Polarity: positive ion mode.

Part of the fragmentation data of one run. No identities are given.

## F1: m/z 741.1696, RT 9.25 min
{99.079 : 5, 108.085 : 5, 115.073 : 5, 117.090 : 5, 175.136 : 3, 389.247 : 3, 738.533 : 3, 739.178 : 6, 739.504 : 5, 741.165 : 100}

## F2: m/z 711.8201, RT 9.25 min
{87.045 : 10, 99.081 : 9, 117.093 : 18, 137.106 : 10, 175.132 : 15, 692.130 : 8, 707.806 : 10, 708.145 : 13, 708.473 : 11, 711.812 : 100}

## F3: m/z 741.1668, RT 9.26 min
{99.079 : 4, 101.095 : 4, 108.086 : 8, 117.090 : 4, 175.135 : 7, 233.178 : 4, 737.491 : 4, 739.186 : 4, 739.505 : 6, 741.166 : 100}

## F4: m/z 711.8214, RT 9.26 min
{99.080 : 10, 108.084 : 8, 115.075 : 7, 117.090 : 14, 175.137 : 7, 233.175 : 6, 257.833 : 7, 708.143 : 7, 708.482 : 6, 711.815 : 100}

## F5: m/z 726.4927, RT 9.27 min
{101.098 : 3, 108.085 : 5, 117.089 : 8, 137.108 : 3, 157.120 : 4, 175.136 : 6, 233.176 : 5, 724.498 : 7, 724.844 : 5, 726.488 : 100}

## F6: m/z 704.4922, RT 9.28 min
{81.031 : 53, 115.074 : 49, 117.091 : 57, 157.123 : 33, 175.130 : 58, 648.107 : 38, 701.469 : 100, 701.800 : 86, 702.138 : 55, 702.470 : 48}

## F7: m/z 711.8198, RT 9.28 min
{115.075 : 9, 117.091 : 12, 137.108 : 8, 166.128 : 6, 175.132 : 8, 195.148 : 4, 233.176 : 4, 709.493 : 4, 709.823 : 5, 711.815 : 100}

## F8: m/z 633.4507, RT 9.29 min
{87.045 : 22, 99.080 : 41, 108.086 : 46, 117.093 : 46, 185.117 : 24, 215.148 : 26, 629.765 : 100, 630.096 : 49, 631.164 : 36, 631.663 : 22}

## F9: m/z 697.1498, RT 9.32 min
{99.079 : 8, 108.086 : 13, 117.092 : 11, 175.135 : 9, 233.174 : 7, 693.799 : 10, 695.222 : 7, 695.455 : 7, 695.479 : 7, 697.141 : 100}

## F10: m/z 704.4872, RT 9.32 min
{99.079 : 46, 117.091 : 58, 175.132 : 44, 447.290 : 49, 648.102 : 49, 648.445 : 100, 648.784 : 52, 701.462 : 70, 701.804 : 52, 702.132 : 51}

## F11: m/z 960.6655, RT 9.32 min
{108.087 : 3, 117.090 : 6, 157.122 : 2, 233.176 : 3, 291.219 : 4, 737.480 : 2, 957.683 : 2, 958.187 : 4, 958.682 : 4, 960.664 : 100}

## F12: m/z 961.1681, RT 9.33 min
{117.092 : 4, 175.129 : 2, 204.154 : 2, 291.216 : 2, 447.303 : 2, 958.170 : 3, 958.682 : 6, 959.174 : 4, 959.653 : 31, 961.166 : 100}
